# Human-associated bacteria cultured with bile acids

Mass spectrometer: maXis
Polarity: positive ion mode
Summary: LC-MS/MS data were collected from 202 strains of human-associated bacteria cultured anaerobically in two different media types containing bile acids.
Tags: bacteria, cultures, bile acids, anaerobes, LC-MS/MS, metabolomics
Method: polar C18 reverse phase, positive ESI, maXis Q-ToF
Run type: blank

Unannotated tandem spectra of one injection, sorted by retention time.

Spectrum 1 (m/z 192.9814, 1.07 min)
       m/z    rel_int
    82.007        680
    89.944        495
    92.895        541
    97.009        711
   105.947        757
   107.049       1854
   116.965        587
   118.943        696
   131.003        572
   135.045       9999
   136.953        603
   137.130        495
   163.911        618
   191.087        572

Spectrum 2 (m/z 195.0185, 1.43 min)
       m/z    rel_int
   107.050       3432
   114.970        890
   124.113       2246
   134.966       1313
   135.046       9999
   136.929       1780
   137.035        975
   137.098       1420
   149.014       1038
   154.077       1102
   161.908        975
   166.144       1271
   172.055       1038
   180.017       1102

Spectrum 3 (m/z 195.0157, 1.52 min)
       m/z    rel_int
    79.058        983
    84.940        851
    84.961       1594
    90.950        873
    92.966        961
    97.012        895
   101.943       1048
   107.049       9999
   108.053       1070
   131.001       1769
   133.007       1048
   135.046       6879
   136.047       1965
   172.951       1070

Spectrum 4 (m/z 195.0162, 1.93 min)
       m/z    rel_int
    84.961       1152
    86.949        646
    88.969        646
    96.945        909
    98.057       1030
   104.948        868
   107.049       6020
   132.929       1030
   135.044       9999
   136.926        970
   141.978        909
   154.079       1940
   169.134        748
   174.970        606

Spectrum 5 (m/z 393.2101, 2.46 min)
       m/z    rel_int
   100.119        786
   131.005        735
   159.082        735
   172.938        871
   224.067        906
   229.020        581
   229.120        803
   256.882        632
   286.912        701
   299.020        649
   303.191        837
   317.127        820
   365.874        889
   393.210       9999

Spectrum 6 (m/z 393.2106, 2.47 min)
       m/z    rel_int
   245.092        875
   252.001        650
   261.865        587
   285.332        712
   286.097        525
   286.921        825
   293.843        700
   308.899        550
   311.007        687
   318.882        650
   350.682        762
   353.971        525
   386.861        550
   393.213       9999

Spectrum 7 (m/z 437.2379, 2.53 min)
       m/z    rel_int
   129.108       1315
   169.029       1191
   188.954       1910
   232.844       1141
   241.986       1216
   252.980       1266
   272.891       1141
   294.882       1489
   304.876       1241
   311.884       1241
   364.884       1141
   365.210       1241
   386.045       1290
   437.233       9999

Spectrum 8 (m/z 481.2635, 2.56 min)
       m/z    rel_int
    86.097        624
   143.088        746
   151.008        611
   166.100        679
   184.162        624
   229.852        516
   250.962        597
   290.915        502
   304.839        597
   316.913        516
   332.929        597
   357.953        692
   412.750        801
   481.262       9999

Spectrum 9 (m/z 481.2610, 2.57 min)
       m/z    rel_int
   169.023       1035
   170.856       1118
   183.078       1160
   195.969        890
   205.060       1221
   233.981       1305
   250.969        911
   272.877       1035
   311.891       1242
   370.844       1056
   381.918       1077
   436.309       1014
   469.774        952
   481.260       9999

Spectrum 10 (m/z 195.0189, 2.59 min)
       m/z    rel_int
    82.944        788
    98.976        578
   107.051       3239
   108.053        718
   113.946        578
   121.051        876
   122.975        578
   124.117        876
   135.045       9999
   136.934        543
   143.086        630
   149.011        560
   154.084        718
   170.917       1051

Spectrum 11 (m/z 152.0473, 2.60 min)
       m/z    rel_int
    80.992       6030
    82.014       7778
    82.040       6191
    82.066       5395
    82.980       6664
    95.062       5395
   105.008       6664
   108.915       3967
   109.044       5239
   115.032       6030
   124.051       5239
   125.111       9999
   134.059       7460
   135.109       5712

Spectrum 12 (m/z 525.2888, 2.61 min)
       m/z    rel_int
    87.047       1396
   111.042        975
   197.167       1153
   282.901        887
   284.988       1020
   309.947       1175
   315.780       1108
   351.993        909
   353.134        909
   353.178        909
   376.993       1064
   420.959        909
   440.251        887
   525.289       9999

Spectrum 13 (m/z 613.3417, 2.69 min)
       m/z    rel_int
    80.947       1283
    84.082       2019
    86.095       1140
   232.986       1116
   256.116       1330
   263.135       1567
   309.040       1164
   318.186       1092
   370.234       1164
   472.240       1092
   480.270       1426
   500.876       1069
   571.776       1615
   613.337       9999

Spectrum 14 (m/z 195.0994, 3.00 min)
       m/z    rel_int
    79.056        617
    84.962       1964
    85.945        814
    98.061        589
   100.989        617
   107.051       6591
   108.058        799
   112.992        645
   127.949        575
   135.046       9999
   136.049        842
   151.939        589
   152.951        631
   177.026        701

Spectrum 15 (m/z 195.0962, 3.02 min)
       m/z    rel_int
    82.980        843
    98.061       3715
    98.976       1144
   107.050       3493
   108.054       1666
   113.939        663
   134.940        663
   135.045       9999
   135.105        422
   136.050       2269
   138.024        522
   142.976       1225
   146.014        643
   176.977        723

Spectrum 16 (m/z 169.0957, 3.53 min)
       m/z    rel_int
    80.994        856
    84.961       9999
    98.061        856
   111.094       1042
   121.076        903
   138.023       1180
   138.058        625

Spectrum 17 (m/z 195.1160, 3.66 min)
       m/z    rel_int
    98.099        716
   107.051       3774
   108.053        502
   115.055        502
   124.115        490
   134.073        550
   135.045       9999
   136.050        526
   139.058        716
   143.031        609
   154.077        561
   177.105        478
   178.926        585
   179.028        490

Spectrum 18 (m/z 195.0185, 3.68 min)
       m/z    rel_int
    83.063        598
    84.962       1074
   107.051       1282
   131.000        806
   134.942        696
   135.021        488
   135.046       9999
   143.973        903
   149.043        464
   151.045        500
   151.111        464
   153.070        867
   154.075        781
   190.888        732

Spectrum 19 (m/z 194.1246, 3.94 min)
       m/z    rel_int
    84.965       2217
    95.000        691
   105.048        868
   107.051       5551
   108.055       1258
   116.003       1064
   125.023        833
   130.988        656
   132.967        940
   135.046       9999
   135.090        940
   136.047       1312
   145.998        886
   149.030        798

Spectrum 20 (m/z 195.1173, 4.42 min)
       m/z    rel_int
    79.054        713
    97.991       1355
   100.969        731
   102.969        856
   107.051       7450
   113.943        820
   134.097        606
   135.044       9999
   136.051        641
   149.017        606
   150.944        624
   181.137        624
   188.922        713
   193.122        446

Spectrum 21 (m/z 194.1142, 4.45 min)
       m/z    rel_int
    94.064        401
    98.986        668
   103.057        835
   107.050       6728
   108.054        534
   121.073        534
   135.046       9999
   140.980        467
   155.065        651
   158.942        801
   192.098        684

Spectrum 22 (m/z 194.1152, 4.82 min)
       m/z    rel_int
    83.932        602
    84.961        799
    95.051        510
    97.056        498
   101.956        556
   105.070        440
   107.051       9999
   108.054        649
   135.046       8271
   136.048       1170
   137.105        591
   138.019        440
   154.073        614
   157.103        452

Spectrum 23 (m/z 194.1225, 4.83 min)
       m/z    rel_int
    77.043        534
    88.953        765
   107.050       6332
   108.052       1428
   115.945        721
   119.962        736
   120.079        577
   124.114        620
   131.000        577
   135.046       9999
   149.014       1039
   174.879        779
   175.087        635
   194.120       1963

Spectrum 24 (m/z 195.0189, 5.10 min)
       m/z    rel_int
    98.977        648
    99.989        734
   107.050       3208
   108.056        580
   117.060        597
   118.910        580
   125.066        495
   135.045       9999
   136.052       1672
   136.089       1279
   140.948        665
   154.080        529
   164.061        699
   165.005        922

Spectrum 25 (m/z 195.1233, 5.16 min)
       m/z    rel_int
    80.059        682
    84.964        959
    98.063        812
   100.937        535
   107.051       8891
   108.050        793
   110.940        554
   135.046       9999
   136.050       2251
   139.092        701
   149.018       1291
   155.978        904
   171.044        720

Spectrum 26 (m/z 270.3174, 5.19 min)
       m/z    rel_int
   110.067        889
   112.993        904
   131.004       1196
   156.104        904
   158.180        792
   160.928        872
   167.023        840
   186.224       9999
   186.923        840
   200.951        775
   221.057        921
   230.129        969
   235.022        986
   270.318       8754

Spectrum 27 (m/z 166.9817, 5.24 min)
       m/z    rel_int
    83.051       1062
    83.922        461
    84.961       9999
    96.021        782
    97.044       1142
    97.992        601
   118.067        902
   120.082       5229
   121.086       1302
   124.083       1182
   131.972       1142
   148.955       1042
   151.038        882
   162.006       1723

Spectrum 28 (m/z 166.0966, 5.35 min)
       m/z    rel_int
    77.041        897
    84.961       9999
   103.053        726
   105.004        587
   120.084       1561
   121.084        556
   124.087       1236
   125.988        618
   130.931        850
   134.948        603
   150.984        881
   164.102        850

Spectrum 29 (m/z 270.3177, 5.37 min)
       m/z    rel_int
    85.100        194
   131.011        217
   147.013        190
   159.092        148
   160.925        152
   177.048        228
   184.214        266
   185.210        167
   186.224       2983
   187.226        342
   207.951        274
   217.942        175
   256.112        167
   270.316       9999

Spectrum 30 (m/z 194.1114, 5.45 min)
       m/z    rel_int
    77.040        810
    95.050        901
    96.963        969
   107.051       6620
   112.932       1103
   130.006       1239
   135.045       9999
   136.085        901
   141.005        721
   144.002        721
   149.967        923
   151.067       1036
   153.066        969
   179.091        856

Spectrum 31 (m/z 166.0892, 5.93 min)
       m/z    rel_int
    76.928        754
    83.064       1485
    84.961       9999
    94.030        820
   103.053        732
   119.074        466
   120.082       1529
   122.072        975
   124.052        865
   124.088        820
   149.046       1042
   152.072        820

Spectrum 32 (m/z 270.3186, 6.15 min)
       m/z    rel_int
   141.993        753
   162.134        753
   186.224       4289
   186.959        607
   187.226        502
   203.886        523
   205.101        439
   214.132        711
   215.056        586
   230.143        690
   231.075        711
   268.167        983
   270.317       9999

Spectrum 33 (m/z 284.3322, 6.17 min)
       m/z    rel_int
    80.943        541
    85.104        570
   129.013        936
   131.003        965
   146.096        599
   151.075        541
   152.059        570
   243.137        848
   267.966        541
   284.334       9999

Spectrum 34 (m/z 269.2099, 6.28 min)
       m/z    rel_int
    81.072       4470
    85.099       4587
    98.984       4707
   112.020       5766
   123.093       4235
   184.209       9999
   186.223       7880
   187.223       4353
   211.171       3410
   220.907       3176
   222.145       5766
   246.130       3410

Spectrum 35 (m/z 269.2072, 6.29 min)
       m/z    rel_int
    88.078       4494
    95.086       3596
   113.059       5283
   124.089       6742
   135.001       4494
   153.935       4606
   157.096       4382
   186.224       9999
   207.050       5956
   217.059       3933
   228.084       4606
   236.130       5844
   259.963       4045

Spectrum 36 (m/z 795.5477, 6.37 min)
       m/z    rel_int
    90.979       5981
   174.949       7286
   200.947       4204
   226.953       9999
   254.895       5328
   391.209       4483
   438.205       4483
   470.903       4953
   509.208       4577
   610.103       4018
   626.912       4389
   640.838       4112
   643.417       4389
   674.984       5046

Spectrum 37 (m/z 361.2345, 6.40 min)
       m/z    rel_int
    90.978       7519
    91.058       1129
   106.008       1210
   128.952        665
   140.959       1028
   158.965       2298
   226.951        685
   249.122        685
   249.186        665
   268.295        403
   278.966        766
   280.847        504
   359.372        544
   361.238       9999

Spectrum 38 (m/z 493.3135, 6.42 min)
       m/z    rel_int
   112.052        503
   142.061       1450
   184.890        523
   186.086        542
   199.095        503
   219.101        335
   311.127        384
   324.019        365
   377.253        631
   381.201        720
   401.270        444
   490.323        414
   491.306        572
   493.312       9999

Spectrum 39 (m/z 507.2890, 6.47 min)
       m/z    rel_int
   107.971       1061
   128.956       1034
   174.954        902
   215.089       1723
   232.963        928
   240.232       1114
   257.180        955
   303.191        981
   346.796       1061
   420.174       1432
   443.827        875
   493.306        928
   505.319       1114
   507.294       9999

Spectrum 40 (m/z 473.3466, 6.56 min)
       m/z    rel_int
    83.061        894
   167.989       1057
   217.080        772
   256.263       1219
   304.976        671
   307.717        589
   351.227        529
   377.235       1077
   398.116        833
   402.265        508
   408.950        467
   416.313        589
   471.324        955
   473.343       9999

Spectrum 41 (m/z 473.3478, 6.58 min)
       m/z    rel_int
    80.950        660
   128.956        609
   135.000        520
   144.111        406
   200.950       1028
   230.111        520
   299.242        406
   333.066        431
   341.152        546
   345.210        431
   405.203        533
   415.314        444
   445.179        609
   473.344       9999

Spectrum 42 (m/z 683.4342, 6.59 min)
       m/z    rel_int
    90.977       1059
   184.890        956
   226.952       3281
   242.942        904
   249.107       1111
   284.804       1085
   333.036        930
   345.240       1628
   346.247       1446
   355.269        930
   377.233        956
   478.739       1344
   597.328       1938
   683.431       9999

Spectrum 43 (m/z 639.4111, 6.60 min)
       m/z    rel_int
   158.965        895
   189.019        688
   200.956       2134
   226.874        705
   226.961        637
   246.110        740
   312.369        688
   340.878        654
   443.379        723
   497.782        843
   501.349        809
   636.418        878
   637.126        947
   639.414       9999

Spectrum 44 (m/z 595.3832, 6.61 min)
       m/z    rel_int
    90.977       5512
   123.085       4615
   184.075       6922
   184.887       6284
   190.921       4871
   211.033       5256
   213.057       4359
   252.875       9999
   254.884       5512
   332.977       4615
   348.177       5128
   392.269       5000
   478.194       4230
   501.142       4230

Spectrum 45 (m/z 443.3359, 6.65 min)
       m/z    rel_int
   118.969        579
   128.953        579
   156.948        742
   164.916        394
   184.892        695
   222.903        614
   273.155        591
   303.863        371
   347.218        382
   375.205        475
   375.254        371
   377.252        591
   441.322        834
   443.334       9999

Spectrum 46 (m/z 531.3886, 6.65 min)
       m/z    rel_int
   184.894        664
   189.095       1052
   200.955       1144
   217.082        627
   224.875        646
   254.135        922
   295.247        627
   330.137        590
   365.147        627
   375.141        978
   487.376       1088
   528.456        554
   529.346       1144
   531.388       9999

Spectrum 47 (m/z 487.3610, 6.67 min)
       m/z    rel_int
    90.977        570
   128.954        443
   145.064        427
   200.198        411
   201.210        743
   228.236       2065
   255.235        633
   283.270       1329
   284.270        490
   312.299        435
   465.941        459
   484.471       1155
   485.479        419
   487.361       9999

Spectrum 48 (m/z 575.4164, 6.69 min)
       m/z    rel_int
    95.088        423
   184.891        507
   206.946        321
   223.089        389
   232.916        465
   237.129        330
   242.842        330
   249.142        338
   257.037        330
   271.123        363
   358.183        338
   437.205        347
   483.757        330
   575.412       9999

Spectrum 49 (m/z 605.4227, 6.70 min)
       m/z    rel_int
   123.045        817
   200.953       9999
   224.878        765
   226.951        731
   252.882        748
   268.870        731
   284.811        696
   317.103        748
   321.247        765
   358.830       1078
   477.211        713
   537.156        782
   571.389        835
   605.428       4592

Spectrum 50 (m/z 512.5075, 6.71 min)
       m/z    rel_int
   102.094       1335
   255.233        565
   256.264       9999
   257.266       1035
   258.271        926
   274.275       1420
   283.266       7568
   284.266       1407
   286.283        722
   311.297       1432
   408.215       1323
   437.204        541
   444.156        565
   512.504       4079

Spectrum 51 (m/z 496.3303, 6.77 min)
       m/z    rel_int
    83.065        664
    90.978       4375
   158.967       6972
   184.890        723
   204.901        586
   226.883       1250
   226.952       7363
   244.848        937
   256.267        703
   265.186       1094
   293.142        976
   451.262        762
   477.040        664
   496.330       9999

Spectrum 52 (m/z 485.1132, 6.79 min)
       m/z    rel_int
    92.059        742
   148.979        760
   176.004        890
   184.887        779
   204.114       1169
   228.238       2245
   245.079        835
   256.258        816
   283.267       1910
   287.993        946
   308.251        890
   437.806        779
   482.510       1001
   485.112       9999

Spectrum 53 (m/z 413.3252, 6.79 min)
       m/z    rel_int
    90.974        732
   107.087        679
   119.085       1498
   193.047        540
   196.997        505
   343.222        819
   367.402        453
   384.070        383
   385.119        697
   413.326       9999

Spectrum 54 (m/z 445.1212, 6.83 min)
       m/z    rel_int
    83.060        476
    90.981        408
   128.955        669
   146.019        646
   149.044        510
   152.093        453
   261.134       1315
   301.069        453
   360.863        420
   390.302        635
   443.331       9999

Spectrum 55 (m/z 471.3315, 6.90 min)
       m/z    rel_int
   128.952        904
   135.167        615
   137.101        922
   200.948       1772
   213.244        597
   239.135        796
   295.155        669
   346.145        687
   398.224        705
   399.264        615
   411.168        886
   469.311       1284
   469.406        705
   471.329       9999

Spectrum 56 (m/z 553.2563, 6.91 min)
       m/z    rel_int
    91.057        584
    97.104        452
   117.090        565
   140.067        405
   216.923        461
   280.902        518
   284.813        593
   352.798        452
   502.522        395
   537.881        442
   550.632       2231
   550.730        452
   551.637       1694
   553.258       9999

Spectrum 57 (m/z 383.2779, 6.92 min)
       m/z    rel_int
    78.987        693
    83.059        659
    90.979        642
   121.101        760
   156.950        828
   164.107        676
   175.035        574
   177.059       1098
   217.160        794
   220.978        676
   321.206        625
   340.359       1182
   365.122        777
   383.276       9999

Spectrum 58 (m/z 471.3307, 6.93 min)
       m/z    rel_int
   128.955       1030
   140.958        897
   184.889        668
   193.080        840
   196.153        820
   200.954       4770
   270.951        553
   380.322        515
   384.292        935
   426.332        572
   468.460        687
   469.277        840
   469.302       1412
   471.330       9999

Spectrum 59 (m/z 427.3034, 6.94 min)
       m/z    rel_int
    90.978       9999
   158.966       5561
   167.109        946
   189.025        933
   190.026        550
   214.962        576
   220.962        627
   226.953       1010
   253.152        793
   255.067        588
   315.125        972
   424.393        652
   425.291       1739
   427.305       8437

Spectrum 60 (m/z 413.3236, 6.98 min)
       m/z    rel_int
    80.952        723
   119.086        661
   130.968        682
   158.962       1012
   251.184        826
   279.126        579
   282.175        558
   288.146        599
   302.164        764
   326.284        475
   371.169        496
   409.933        579
   411.322        847
   413.327       9999

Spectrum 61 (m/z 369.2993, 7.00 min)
       m/z    rel_int
   139.041        981
   184.889       2409
   236.991        809
   268.225        757
   294.108        843
   309.165        723
   323.181        551
   324.329        705
   350.335        585
   353.085        568
   353.170        688
   354.252        654
   367.174        516
   369.298       9999

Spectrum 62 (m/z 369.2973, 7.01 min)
       m/z    rel_int
   106.088        606
   107.968        950
   133.104       1070
   142.958        525
   162.998        788
   184.891       2688
   185.889       1555
   250.964        525
   301.002        848
   309.122        545
   364.666        646
   365.371        666
   367.319        465
   369.303       9999

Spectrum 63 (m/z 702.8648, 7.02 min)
       m/z    rel_int
    90.976       1034
   158.965       3803
   200.955        828
   226.951       9999
   227.957        477
   300.297        477
   362.928       1996
   363.930        405
   537.193        485
   662.969        495
   672.435        594

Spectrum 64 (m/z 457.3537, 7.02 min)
       m/z    rel_int
   120.989        378
   136.966        430
   184.888       1941
   189.015        430
   235.095        388
   245.100        367
   252.880        808
   252.965        378
   268.295        399
   329.144        430
   369.196        367
   440.435        451
   455.278       1689
   457.350       9999

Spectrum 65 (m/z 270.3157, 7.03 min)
       m/z    rel_int
    85.100        451
    97.079        444
   185.210        232
   186.224       3838
   187.106        430
   187.223        833
   188.089        280
   215.108        273
   221.137        273
   240.174        273
   244.094        362
   254.250        976
   268.124        191
   270.313       9999
